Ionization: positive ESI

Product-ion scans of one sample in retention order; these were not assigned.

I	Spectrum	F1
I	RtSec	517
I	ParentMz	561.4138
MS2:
81.0313   106
87.0410   63
109.0796   111
115.0615   63
117.0946   174
152.1217   80
157.0522   80
175.0830   102
176.1366   77
185.0925   65
275.1668   70
277.1369   90
281.2948   300
282.2946   75
285.2517   92
305.1708   283
306.1733   77
310.3164   90
313.2274   138
322.2511   97
366.3372   106
420.3370   77
429.3934   87
504.4370   75
558.4285   121
559.3167   68
559.4001   128
561.4110   999
$$$$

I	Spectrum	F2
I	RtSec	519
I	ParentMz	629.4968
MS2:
156.1224   23
157.1258   23
165.0956   23
173.1299   21
177.1116   25
185.1397   54
231.1886   29
243.1774   23
252.1308   21
273.1847   35
283.2609   23
286.8631   25
302.2014   27
308.2963   50
310.3102   47
341.3134   26
344.1992   24
349.2578   38
351.2766   27
411.3528   23
467.3712   27
532.3397   25
537.3569   25
608.5832   26
626.0293   24
626.4518   29
627.4769   209
629.4930   999
$$$$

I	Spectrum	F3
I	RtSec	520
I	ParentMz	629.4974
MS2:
117.0880   20
231.1173   21
233.8149   22
282.2800   51
297.2404   27
308.2927   38
309.3021   29
326.3042   49
327.3105   28
370.3517   24
371.2198   21
380.7360   24
388.2209   23
403.2460   22
409.3558   36
411.3552   26
444.3425   22
523.3407   22
607.5712   24
608.5745   39
625.6024   28
626.4211   34
626.4669   36
626.5903   70
627.3593   24
627.4810   198
627.6351   33
629.4932   999
$$$$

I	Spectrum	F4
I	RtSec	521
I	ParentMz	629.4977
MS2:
115.0757   41
209.0836   24
234.8179   27
244.1809   26
247.8256   28
282.2767   39
283.2648   35
308.2924   53
309.2993   54
310.2248   25
310.3125   37
325.3217   39
326.3319   61
343.3263   34
344.3346   24
354.3417   32
608.5815   34
609.5881   33
613.4875   29
625.3065   25
625.9214   34
626.4497   30
626.4822   61
626.5836   96
627.3735   37
627.4747   203
627.6075   67
629.4951   999
$$$$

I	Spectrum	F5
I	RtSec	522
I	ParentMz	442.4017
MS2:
113.0711   123
122.1057   166
123.1174   198
125.0968   128
141.1125   112
149.1347   187
161.1315   219
162.9883   128
163.1046   107
166.1374   176
177.1729   123
194.1190   166
194.1478   251
205.1922   160
210.1777   208
214.1204   144
227.2840   192
249.1797   128
261.1045   176
284.2437   112
310.3192   118
332.3150   139
403.3552   112
411.1559   128
422.2181   139
423.3585   144
424.3642   171
442.4030   999
$$$$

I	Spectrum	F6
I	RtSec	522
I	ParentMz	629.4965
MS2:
95.0873   46
186.1242   75
209.1451   43
233.1804   32
234.1496   37
243.1434   32
248.1785   31
282.2781   72
305.8736   32
308.2916   44
326.3196   38
341.1743   32
343.3206   50
369.3445   63
375.2293   51
386.2952   36
394.4074   37
607.5797   42
608.5792   82
619.9216   36
626.4364   102
626.4858   36
626.5472   33
626.5959   82
627.3476   69
627.4813   439
627.6096   36
629.4974   999
$$$$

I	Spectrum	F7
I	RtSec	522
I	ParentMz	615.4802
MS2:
95.0543   87
141.0917   64
169.0904   66
175.1302   73
197.1431   62
204.9758   87
227.9228   98
243.9359   87
245.9336   98
247.9308   91
269.9369   69
270.9276   87
274.2059   64
325.2076   71
333.1662   87
333.2022   78
361.2162   77
384.3027   73
411.3520   62
413.9683   67
430.2628   73
492.3232   75
560.9057   66
612.4414   106
613.4186   80
613.4664   175
613.5320   69
615.4765   999
$$$$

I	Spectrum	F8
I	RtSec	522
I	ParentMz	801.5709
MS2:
86.0590   17
129.0931   22
159.1172   19
164.1189   19
184.0736   52
244.1279   19
270.0497   17
347.2016   18
359.7253   23
365.2257   17
403.3908   19
433.2569   21
448.3846   19
485.3455   25
488.3661   17
617.4749   18
618.4397   21
627.4510   23
661.4269   20
663.5327   22
676.4410   18
765.9933   19
773.5096   19
797.5519   57
797.5927   32
798.5281   58
799.5900   46
801.5726   999
$$$$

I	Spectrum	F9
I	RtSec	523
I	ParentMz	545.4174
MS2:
94.0729   57
109.0660   57
139.1141   65
142.1018   73
158.0966   89
161.1303   63
165.0601   68
204.0992   81
209.0173   65
232.1697   57
236.1372   73
261.1437   224
261.2014   65
262.2477   86
274.9158   68
305.1460   70
329.7561   60
383.3227   107
397.1792   63
501.3976   97
513.8278   70
529.4649   123
542.4620   78
542.6409   65
543.3767   89
543.4174   65
543.4801   164
545.4181   999
$$$$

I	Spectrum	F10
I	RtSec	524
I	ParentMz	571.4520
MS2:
81.0704   43
111.0902   45
124.0854   39
133.1048   39
137.1040   58
166.1010   51
175.1295   40
211.1349   45
217.1042   39
223.1408   64
259.9906   40
276.2467   40
291.2205   37
301.3195   40
311.2704   37
317.1764   39
319.1862   90
320.2077   42
326.3024   42
329.1922   63
365.3119   39
385.3449   50
409.3405   37
415.3028   55
451.3752   37
568.4320   71
569.4219   148
571.4539   999
$$$$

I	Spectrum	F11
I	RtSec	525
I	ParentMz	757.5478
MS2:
105.0651   24
117.0929   54
143.0817   22
161.1363   20
217.1255   20
218.0793   20
228.2004   27
247.0977   24
282.6978   22
327.3300   20
331.2505   22
335.2420   22
412.3769   36
425.3302   22
465.2600   22
501.2873   49
515.3809   22
543.4115   21
558.3712   29
594.2971   20
683.5533   24
698.4838   23
736.6126   27
753.5507   22
754.5510   43
755.5018   48
755.5585   101
757.5424   999
$$$$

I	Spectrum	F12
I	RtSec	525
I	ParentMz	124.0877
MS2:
84.0445   15
96.0832   15
108.0692   16
124.0863   999
$$$$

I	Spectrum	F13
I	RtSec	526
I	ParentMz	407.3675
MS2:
95.0916   52
109.1002   199
110.1023   85
119.0622   50
119.0845   52
119.1009   52
121.0992   158
123.0820   62
123.1138   73
133.1023   64
135.1143   76
142.0298   53
144.0925   55
145.1008   84
146.1139   50
161.1309   158
171.1174   52
175.1432   80
177.1609   75
191.1722   140
201.1599   82
203.1772   464
217.1906   78
239.1465   66
269.2256   82
293.2169   55
405.3262   73
407.3687   999
$$$$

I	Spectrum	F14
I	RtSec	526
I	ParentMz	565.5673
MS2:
115.0769   73
189.0551   67
221.1338   59
269.2857   73
281.2938   179
282.2785   619
283.2847   124
284.2753   77
291.1996   81
295.2238   69
299.3019   83
309.3246   209
310.3104   438
311.3097   140
313.3066   77
327.3418   203
406.3922   75
437.2234   59
497.3168   63
509.3273   79
520.4826   75
562.4062   77
562.5759   185
563.3807   132
563.4315   233
563.5310   100
563.5665   102
565.5711   999
$$$$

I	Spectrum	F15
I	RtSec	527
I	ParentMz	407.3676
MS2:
95.0864   56
119.0840   130
121.0984   157
123.1190   83
125.1229   54
133.1032   103
137.1327   61
147.1112   106
159.1086   61
161.1312   147
163.1469   61
183.1226   59
188.1561   93
189.1676   101
201.1629   218
203.1788   346
204.1842   93
205.1938   83
217.1949   243
257.0286   76
257.2048   56
257.2296   59
263.1760   59
266.2730   71
335.1757   59
397.3583   61
405.3377   88
407.3701   999
$$$$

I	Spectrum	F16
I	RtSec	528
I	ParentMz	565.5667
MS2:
113.0739   47
115.0786   41
117.0918   89
130.0967   44
157.1199   44
185.1290   44
190.1192   65
254.2228   92
263.2360   64
267.1961   68
269.2902   41
281.2928   86
282.2786   799
283.2857   164
284.2849   130
299.3023   89
309.3222   179
310.3111   999
311.3136   91
327.3332   176
342.2108   42
385.2708   42
549.5408   49
562.5695   196
563.4235   159
563.4863   71
563.5544   105
565.5688   626
$$$$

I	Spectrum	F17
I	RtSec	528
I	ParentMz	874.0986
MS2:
87.0456   66
117.0876   80
166.1221   95
195.0955   61
196.1532   45
205.1222   45
222.1386   61
253.1517   69
291.1820   49
329.1936   61
363.2473   54
368.1696   47
379.2927   54
437.2623   59
503.3503   50
563.4020   49
593.3159   66
731.5015   45
815.5947   49
828.5046   49
869.2820   62
870.5828   49
871.1354   45
871.5986   224
871.6479   146
872.1257   102
872.5967   175
874.0966   999
$$$$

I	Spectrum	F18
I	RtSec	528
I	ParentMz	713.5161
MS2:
87.0461   24
115.0690   14
137.1056   14
173.0560   17
175.1311   28
176.1314   17
185.1291   14
186.1257   17
251.1836   19
255.1535   26
259.1521   30
311.3175   15
337.2044   16
367.2812   15
370.3519   17
394.3175   19
411.3549   14
426.3509   17
455.3522   16
456.8166   17
487.6709   17
653.4276   19
710.3286   16
710.4973   26
710.5428   19
711.4862   40
711.5388   66
713.5161   999
$$$$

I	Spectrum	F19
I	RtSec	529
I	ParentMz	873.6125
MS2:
108.0881   105
137.1038   58
166.1271   56
175.1466   50
184.0934   58
204.1516   56
217.1960   46
233.1110   48
262.0992   46
280.1765   54
283.1182   58
291.2202   56
291.7195   61
316.1909   48
349.1707   54
349.2606   56
407.2606   48
447.2928   82
510.3340   46
588.4305   46
613.4163   48
636.4629   58
869.5706   58
869.6475   88
870.5590   82
870.6371   61
871.6201   136
873.6014   999
$$$$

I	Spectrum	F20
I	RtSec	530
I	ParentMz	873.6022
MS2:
102.1003   24
108.0869   26
117.0894   73
143.1054   26
145.1012   26
175.1323   43
187.1540   24
195.1372   25
224.1702   33
225.1597   30
229.1610   38
271.1563   43
287.2354   24
327.2063   24
333.1533   25
335.1903   29
421.3416   25
458.2542   25
458.8340   25
505.8528   24
729.5660   24
737.4871   25
786.5136   26
793.0408   25
805.6467   26
871.1082   40
871.6323   95
873.6013   999
$$$$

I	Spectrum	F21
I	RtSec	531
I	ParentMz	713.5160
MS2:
87.0438   6
117.0893   7
137.1050   10
166.0986   5
282.2889   6
316.1869   5
325.8748   6
331.7278   9
389.2528   8
401.2430   6
403.2458   11
407.3824   6
421.3546   6
428.2547   7
513.3354   16
514.3428   5
541.3818   6
583.9054   6
645.4538   6
675.4300   7
686.9406   6
710.5563   17
711.4680   7
711.5276   13
713.5175   999
$$$$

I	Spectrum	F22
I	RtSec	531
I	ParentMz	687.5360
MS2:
107.0883   28
149.1306   32
171.1330   28
175.1049   30
176.1285   36
195.1472   27
199.1663   37
227.1318   38
227.1927   56
231.0174   29
234.1843   32
247.1621   33
284.1709   28
289.2030   28
305.1696   30
361.1503   31
365.9976   34
375.2151   33
401.2287   52
413.2819   33
425.1970   31
642.4348   30
684.4639   53
684.5055   53
684.5676   46
685.4484   44
685.5132   386
687.5367   999
$$$$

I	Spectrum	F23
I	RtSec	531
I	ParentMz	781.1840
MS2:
92.0555   88
145.1171   78
172.1034   63
224.0668   133
225.0453   186
275.2774   65
283.1554   65
285.0141   88
341.0171   123
342.0387   63
355.0717   63
356.0622   80
371.0954   151
372.0923   74
372.1147   88
373.1008   180
374.0881   94
445.1193   121
502.3730   72
504.1101   69
582.3839   76
609.4476   69
777.5251   129
777.5588   310
777.6031   176
779.5281   76
779.5802   98
781.1874   999
$$$$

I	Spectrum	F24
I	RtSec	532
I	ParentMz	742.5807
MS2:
133.0865   148
147.0614   79
167.0510   126
207.0341   87
262.2534   999
263.2561   216
280.2684   142
281.0532   233
291.2204   89
299.0613   168
355.0708   83
359.0294   79
415.0433   140
429.0863   133
486.2773   192
487.3039   98
503.1125   179
518.8427   102
544.5031   183
545.5071   153
562.5223   506
563.5260   148
724.5730   412
725.5746   303
726.5804   79
739.4910   100
739.5528   148
740.5824   124
$$$$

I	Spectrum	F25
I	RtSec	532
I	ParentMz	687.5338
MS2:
83.0869   47
117.0891   42
124.0798   27
150.1035   28
163.1239   33
166.1270   33
189.1282   36
215.1378   42
233.1705   28
243.1716   36
249.8629   47
264.1754   29
267.1655   43
281.1459   30
349.2133   28
359.2593   29
377.2397   35
403.2353   51
450.3280   28
454.9636   29
531.3344   34
649.5052   28
669.8009   32
684.4778   65
684.5515   59
685.4226   41
685.5193   375
687.5369   999
$$$$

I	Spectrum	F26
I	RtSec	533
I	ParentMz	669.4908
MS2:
108.0838   8
117.0915   7
175.1374   6
241.2560   5
286.2060   7
453.3302   6
492.4488   6
666.4779   10
667.4969   22
667.5333   19
669.4897   999
$$$$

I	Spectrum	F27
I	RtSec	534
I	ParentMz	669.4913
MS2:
87.0420   13
99.0815   8
101.0303   7
108.0839   9
117.0890   8
166.1332   9
175.1340   7
217.1520   6
223.1382   8
233.1828   7
243.8261   7
277.1571   6
296.8717   6
311.3060   9
377.3373   6
395.2948   7
403.3317   7
405.2351   6
411.2581   7
413.2845   6
469.3131   18
666.1796   6
666.4625   6
667.3994   8
667.4487   10
667.4886   16
667.5240   15
669.4918   999
$$$$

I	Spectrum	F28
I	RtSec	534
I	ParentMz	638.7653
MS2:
83.0808   83
107.0849   93
121.1013   112
133.0859   142
133.1036   69
141.1590   120
171.1414   69
176.1461   77
201.1628   75
219.1584   67
233.1708   155
249.1246   69
253.1843   75
279.1908   83
282.2584   69
358.7719   67
383.2210   144
385.2388   104
387.2576   144
415.3066   83
447.2949   107
516.3478   80
547.6594   72
635.4316   75
635.4788   190
636.4330   155
636.4784   158
638.7603   999
$$$$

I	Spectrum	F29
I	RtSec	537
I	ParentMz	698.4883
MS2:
87.0445   127
101.0974   109
115.0726   150
115.0901   109
117.0892   209
143.1017   88
149.1310   153
162.1288   118
204.8689   85
255.1549   85
272.1787   82
369.2480   88
423.3634   162
447.3003   100
504.3042   94
602.2728   97
680.1005   85
694.9774   103
695.4494   212
695.4984   159
695.5494   245
695.7206   85
695.9797   94
696.4417   186
696.5196   348
696.6017   91
696.9652   109
698.4869   999
$$$$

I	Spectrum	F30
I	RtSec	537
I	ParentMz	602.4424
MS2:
87.0478   210
100.0855   220
117.0969   195
123.0401   140
124.0836   160
137.1067   325
160.1214   180
166.1290   275
193.1221   300
196.1504   155
221.1270   175
227.1987   869
302.2066   160
317.1716   999
391.3060   145
402.2623   165
411.3650   465
411.4019   190
413.3683   200
438.8900   225
529.4367   150
587.3863   155
588.5471   180
599.4266   405
599.4744   824
600.4744   265
600.5178   175
602.4456   814
$$$$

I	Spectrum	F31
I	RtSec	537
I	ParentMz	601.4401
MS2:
113.0638   83
117.0889   91
118.9709   80
119.0844   127
175.1338   164
221.1102   93
227.1977   148
227.2183   122
228.8196   99
247.8252   86
268.2183   83
273.1886   93
281.2941   91
305.8697   78
317.1722   755
317.2086   161
318.1781   122
319.1876   114
331.2124   106
390.2328   91
411.3663   428
412.3657   210
544.3600   91
554.3668   83
598.4774   138
599.4360   397
599.4712   384
601.4461   999
$$$$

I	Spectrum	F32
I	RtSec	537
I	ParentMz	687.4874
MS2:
84.0957   242
87.0479   175
105.0701   180
108.0855   256
115.1138   298
157.1196   256
159.1253   156
166.1252   170
175.1313   256
185.1337   170
196.1055   152
199.1552   156
215.1442   166
253.1931   175
342.9131   166
345.7440   180
403.2365   180
431.2821   189
518.0557   170
597.3646   156
667.5591   166
670.9567   161
684.5027   208
684.5438   223
685.4348   242
685.5017   999
685.7343   185
687.4803   848
$$$$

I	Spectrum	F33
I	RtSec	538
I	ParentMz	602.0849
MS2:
99.0724   98
115.0770   154
117.0921   156
175.1313   131
185.1158   121
226.1592   96
227.1973   166
228.8254   86
260.2411   161
273.1889   159
282.2948   91
310.3083   96
317.1719   999
318.1773   131
322.2073   106
342.7100   83
345.2083   96
395.3661   88
400.7628   86
402.2739   91
411.3612   753
412.3649   189
436.2669   88
570.5262   106
599.4030   164
599.4814   813
600.4280   214
600.4836   463
$$$$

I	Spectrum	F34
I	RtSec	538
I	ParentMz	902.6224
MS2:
117.0972   74
137.1336   50
185.0829   80
210.9996   52
233.1527   50
236.1567   56
293.0854   52
309.2328   54
317.1784   50
321.2387   65
337.1875   63
359.1934   52
435.2224   56
563.3657   87
581.4313   52
612.3820   52
669.5422   98
718.0099   65
735.5015   59
790.0358   74
857.4941   56
898.6774   89
899.4413   65
899.6476   122
900.1371   70
900.5955   89
900.6628   113
902.6201   999
$$$$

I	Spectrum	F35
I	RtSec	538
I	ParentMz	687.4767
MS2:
81.0691   93
111.0844   96
115.0638   110
117.0909   266
163.1202   113
166.1272   212
173.1518   239
175.1294   176
186.1339   110
190.9011   106
273.1715   103
303.1978   113
305.8770   110
345.2458   100
351.2170   103
361.9193   93
403.2436   136
414.2587   96
439.3915   103
453.3944   106
455.3769   106
503.3302   96
554.8757   106
684.4377   166
684.4996   299
685.5152   999
685.9711   113
687.4694   541
$$$$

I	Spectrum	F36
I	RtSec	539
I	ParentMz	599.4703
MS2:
117.0918   125
157.1206   48
159.0814   59
163.1447   54
173.0741   53
175.1344   69
181.1034   48
186.1211   68
209.1335   48
215.1398   68
227.2085   57
243.1547   47
302.7089   60
317.1707   286
326.3236   48
338.8539   47
380.2481   50
411.3615   999
412.3667   304
413.3669   133
414.3764   56
504.3051   50
579.4777   50
595.9086   62
596.4015   83
596.4554   75
596.9265   75
597.4656   502
$$$$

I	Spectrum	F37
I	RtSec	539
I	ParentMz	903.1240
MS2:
83.0481   72
99.0786   128
117.0860   85
133.1024   58
137.0968   72
159.1377   58
166.8041   61
184.0698   58
327.9993   74
342.2464   65
455.2989   67
473.3504   67
485.0510   63
534.8552   105
561.4132   63
569.5781   58
622.4327   61
627.2414   74
679.4536   99
744.5134   61
818.6653   65
848.5560   61
890.6335   63
899.6304   150
899.7039   144
900.6619   65
901.6164   204
903.1282   999
$$$$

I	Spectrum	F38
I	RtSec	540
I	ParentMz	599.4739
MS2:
317.1685   71
411.3607   999
412.3662   318
413.3709   63
596.4189   36
597.4695   150
599.4828   408
$$$$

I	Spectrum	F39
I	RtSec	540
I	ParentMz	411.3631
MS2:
95.0874   36
100.1110   47
123.0400   87
123.0794   62
123.1005   42
133.1011   55
143.0838   74
149.1291   91
153.0892   47
157.0998   55
165.1236   68
175.1506   66
177.1285   38
197.0737   38
203.1832   70
204.1849   40
242.1960   40
243.8972   40
269.1023   38
349.2041   66
366.4302   42
391.2376   45
393.3311   36
396.4187   91
409.1862   36
409.3181   83
409.3821   89
411.3641   999
$$$$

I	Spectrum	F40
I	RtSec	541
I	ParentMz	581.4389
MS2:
97.0661   14
118.1002   12
155.0063   16
193.0498   18
209.1513   12
217.1031   15
247.8308   14
248.1614   17
266.1467   12
267.1590   19
282.2741   15
282.2987   13
299.1592   26
341.3094   11
361.3111   12
373.2238   12
391.9790   14
415.1945   12
520.4383   11
558.0079   12
561.4614   14
577.4586   12
578.5456   27
579.3246   24
579.3784   21
579.4264   15
579.5394   58
581.4421   999
$$$$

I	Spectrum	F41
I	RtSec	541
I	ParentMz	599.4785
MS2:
87.0436   31
317.1711   217
318.1717   33
389.2492   37
411.3139   66
411.3610   999
412.3664   310
413.3672   77
429.2808   37
596.4860   30
597.4695   155
599.4856   903
$$$$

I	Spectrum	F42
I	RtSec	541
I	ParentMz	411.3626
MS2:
93.0708   261
119.0826   261
122.1045   246
148.1133   275
157.1008   362
187.0413   521
193.0710   377
205.1160   333
217.1775   289
228.1027   275
229.1938   362
241.1898   232
253.1943   246
257.1962   246
265.1126   275
269.1504   246
291.1592   261
297.1783   246
366.4048   507
393.2698   289
395.3683   435
396.1683   304
396.4130   767
409.0045   261
409.2392   318
409.2839   463
409.3471   391
409.3845   999
$$$$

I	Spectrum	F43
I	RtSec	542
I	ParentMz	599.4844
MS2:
99.0781   28
117.0888   53
157.1005   35
157.1211   34
175.1359   26
215.1420   28
247.8298   26
248.1612   22
248.8298   21
260.2486   26
299.0502   30
302.2075   29
313.2010   26
317.1710   168
318.1723   63
319.1946   60
321.1983   30
343.3360   23
379.2346   28
411.3618   385
412.3640   120
413.3764   36
447.2927   31
467.3049   61
596.4367   21
596.9089   21
597.4658   123
599.4861   999
$$$$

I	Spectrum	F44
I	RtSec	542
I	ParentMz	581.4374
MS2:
117.0898   57
141.1609   60
145.1055   62
145.8533   57
156.1898   69
175.1335   55
183.0708   55
186.1288   62
195.1501   80
243.1721   57
275.1819   62
277.1766   104
281.2951   57
282.2796   137
299.1887   62
324.2456   55
380.3602   60
383.2757   57
427.2259   60
545.8671   57
558.0203   153
561.5504   57
578.3690   55
578.4105   60
578.4758   110
578.5453   155
579.4618   139
581.4399   999
$$$$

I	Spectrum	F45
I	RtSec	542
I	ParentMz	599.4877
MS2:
117.0811   17
129.0629   19
133.0868   19
137.0530   25
137.1045   19
180.0701   23
228.8198   25
259.1669   18
301.1984   26
317.1752   114
319.1888   41
329.2568   27
335.1471   18
347.2246   17
353.2341   17
380.7461   19
383.3799   20
389.2564   40
411.3615   111
412.3669   41
429.2814   17
525.3582   17
553.3584   17
553.4058   19
561.4072   17
596.4161   43
597.4680   93
599.4865   999
$$$$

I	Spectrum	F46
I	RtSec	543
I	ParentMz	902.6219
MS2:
99.0797   68
137.1089   65
159.1352   81
173.1172   73
190.9056   65
192.0743   104
215.1413   88
266.1597   73
267.1204   94
273.1814   91
302.2102   91
307.1972   70
325.2000   88
378.1945   73
387.2629   94
399.1933   68
407.3771   81
411.3648   68
531.3771   86
643.4498   91
693.7147   86
898.6843   75
899.6497   177
899.7227   86
900.1414   120
900.5953   75
900.8284   104
902.6161   999
$$$$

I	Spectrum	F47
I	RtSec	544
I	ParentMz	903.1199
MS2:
143.0977   58
145.1069   61
175.1316   97
195.0650   58
207.9143   58
313.1992   100
358.8073   61
388.7857   66
395.3646   85
399.3076   73
411.8003   83
421.3214   73
579.4383   63
586.8387   56
621.1097   58
621.4107   63
651.1401   78
707.4528   73
784.5770   58
843.5685   63
853.5714   63
856.0831   61
898.6649   114
899.6662   273
900.1414   141
900.6660   180
901.5991   90
903.1253   999
$$$$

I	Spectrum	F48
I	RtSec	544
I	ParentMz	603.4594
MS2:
81.0655   82
113.0718   120
135.0821   79
166.1327   140
173.0768   134
204.1668   105
242.1858   96
267.1766   108
317.1714   111
319.1866   999
319.2234   82
320.1917   248
322.7086   93
342.2050   88
343.7155   111
369.3273   129
409.2620   91
412.3622   108
413.3702   82
438.3141   79
599.4895   152
600.0620   88
600.3986   82
600.4310   102
600.4843   377
601.4293   82
601.4796   286
603.4583   473
$$$$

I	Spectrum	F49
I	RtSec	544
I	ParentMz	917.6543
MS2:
107.9681   75
175.1317   93
181.1198   53
190.8990   63
215.1653   148
233.1681   73
265.1715   53
306.2528   65
311.7282   81
339.9763   73
351.1749   70
375.1942   73
566.7872   259
593.3250   65
615.4894   58
626.4429   55
655.4661   63
677.9735   88
727.9919   63
754.5249   60
790.5984   91
841.1132   58
913.6890   161
914.6101   73
914.6668   68
915.6322   73
915.6740   75
917.6547   999
$$$$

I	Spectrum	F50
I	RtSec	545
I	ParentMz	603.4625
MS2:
101.0620   93
113.0808   69
157.1033   78
207.0912   90
243.2147   81
247.1838   78
255.2281   78
280.2735   69
310.3136   87
317.1425   99
317.1741   188
319.1879   999
320.1921   320
368.3330   338
385.2946   111
386.2782   75
410.0198   93
412.2907   87
439.1035   84
447.2333   108
467.8286   75
468.3140   75
588.5498   96
600.0621   81
600.4968   272
601.4349   377
601.4809   194
603.4617   577
$$$$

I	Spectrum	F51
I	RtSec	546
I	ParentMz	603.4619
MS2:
82.9442   78
102.0986   134
115.0760   70
117.0951   99
121.1044   78
169.1051   75
176.7933   107
195.1470   83
215.1366   166
284.8087   83
293.1396   96
301.1755   75
319.1895   911
320.1977   217
321.1518   70
321.2006   78
359.1570   107
368.3220   110
369.3320   96
479.4168   72
558.0032   129
588.5349   96
600.2709   102
600.4918   252
601.4437   153
601.4946   182
601.7280   91
603.4598   999
$$$$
